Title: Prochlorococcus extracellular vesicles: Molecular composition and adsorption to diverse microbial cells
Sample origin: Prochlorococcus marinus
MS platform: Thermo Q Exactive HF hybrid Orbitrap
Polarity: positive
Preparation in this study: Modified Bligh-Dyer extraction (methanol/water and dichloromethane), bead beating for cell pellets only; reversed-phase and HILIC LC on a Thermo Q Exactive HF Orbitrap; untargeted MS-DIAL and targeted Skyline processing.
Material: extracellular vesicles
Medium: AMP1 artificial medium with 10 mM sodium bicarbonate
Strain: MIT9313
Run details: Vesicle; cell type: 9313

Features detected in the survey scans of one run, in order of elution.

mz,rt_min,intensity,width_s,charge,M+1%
252.144,11.04,8.4e4,82,-,-
140.057,11.04,4.1e4,69,-,-
139.050,11.04,3.7e4,97,-,-
134.101,11.05,7.1e4,10,-,-
313.044,11.05,4.3e4,24,-,-
197.096,11.07,4.4e5,9,1,11
196.062,11.07,2.4e5,9,-,-
254.053,11.07,1.6e5,9,1,28
186.222,11.07,5.4e4,187,-,-
313.077,11.07,5.3e4,8,-,-
90.056,11.07,4.2e4,41,-,-
217.123,11.07,4.0e4,4,-,-
224.033,11.07,3.6e4,52,-,-
238.123,11.09,3.4e5,9,1,19
255.087,11.09,2.5e5,9,1,21
234.077,11.09,2.2e5,70,-,-
195.028,11.09,1.1e5,9,-,-
271.064,11.09,1.1e5,9,-,-
343.054,11.09,8.4e4,8,-,-
171.185,11.09,6.9e4,43,-,-
270.031,11.09,6.0e4,10,-,-
253.019,11.09,4.4e4,6,-,-
141.085,11.09,4.0e4,14,-,-
168.069,11.09,3.5e4,27,-,-
241.155,11.10,5.1e4,346,-,-
343.066,11.10,5.1e4,7,-,-
210.160,11.10,4.0e4,20,-,-
147.113,11.12,7.6e4,138,-,-
230.140,11.12,6.9e4,205,-,-
130.159,11.14,1.3e5,746,-,-
223.033,11.14,3.9e4,37,-,-
120.091,11.14,3.6e4,30,-,-
272.295,11.15,6.8e4,221,-,-
146.118,11.15,4.8e4,122,-,-
400.244,11.15,4.3e4,98,-,-
128.954,11.17,4.7e5,149,-,-
156.042,11.17,4.7e4,123,-,-
225.030,11.17,4.7e4,137,-,-
171.088,11.18,5.6e4,61,-,-
204.008,11.18,4.6e4,94,-,-
142.119,11.21,9.7e4,36,-,-
345.916,11.21,3.7e4,21,-,-
333.081,11.23,4.2e4,51,-,-
132.077,11.26,5.4e4,28,-,-
452.147,11.26,4.1e4,60,-,-
165.064,11.28,1.6e5,38,-,-
353.936,11.28,8.8e4,74,-,-
183.143,11.28,4.1e4,34,-,-
131.118,11.30,3.1e5,188,-,-
313.996,11.30,5.1e4,48,-,-
285.030,11.30,4.6e4,71,-,-
188.093,11.31,4.1e4,28,-,-
119.082,11.33,2.9e5,5,-,-
834.109,11.33,4.1e4,21,-,-
210.072,11.33,3.6e4,9,-,-
104.107,11.37,1.8e5,28,-,-
346.950,11.37,3.6e4,21,-,-
812.140,11.41,1.2e5,38,-,-
272.970,11.41,5.0e4,138,-,-
289.958,11.41,3.9e4,46,-,-
163.123,11.44,5.6e4,117,-,-
144.928,11.47,8.2e4,94,-,-
165.064,11.49,1.6e5,12,-,-
259.008,11.49,9.0e4,104,-,-
124.076,11.50,3.8e4,85,-,-
167.061,11.52,4.2e4,21,-,-
245.267,11.52,3.7e4,29,-,-
158.154,11.55,1.0e5,717,-,-
394.353,11.55,3.7e4,10,-,-
179.010,11.56,6.3e4,146,-,-
123.055,11.58,4.8e4,84,-,-
144.081,11.58,4.2e4,20,-,-
106.066,11.58,4.1e4,10,-,-
143.120,11.60,7.2e4,88,-,-
188.093,11.60,4.6e4,117,-,-
129.070,11.68,3.9e4,27,-,-
165.063,11.69,1.7e5,6,-,-
318.112,11.69,1.3e5,44,-,-
115.059,11.69,7.1e4,103,-,-
207.073,11.69,4.6e4,127,-,-
452.395,11.69,4.0e4,45,-,-
210.072,11.69,3.6e4,17,-,-
452.147,11.69,3.6e4,11,-,-
136.062,11.75,1.8e5,145,-,-
146.093,11.75,1.2e5,95,-,-
244.191,11.75,3.8e4,88,-,-
214.166,11.75,3.7e4,26,-,-
161.999,11.77,1.2e5,141,-,-
91.055,11.77,8.2e4,681,-,-
184.108,11.77,3.9e4,90,-,-
107.061,11.77,3.7e4,27,-,-
220.170,11.80,4.2e4,94,-,-
415.211,11.80,4.2e4,141,-,-
280.984,11.80,3.8e4,52,-,-
186.160,11.82,1.6e5,39,-,-
268.250,11.82,6.0e4,83,-,-
192.138,11.82,5.1e4,114,-,-
285.961,11.82,3.7e4,26,-,-
113.108,11.85,1.9e5,5,-,-
144.113,11.85,7.8e4,5,-,-
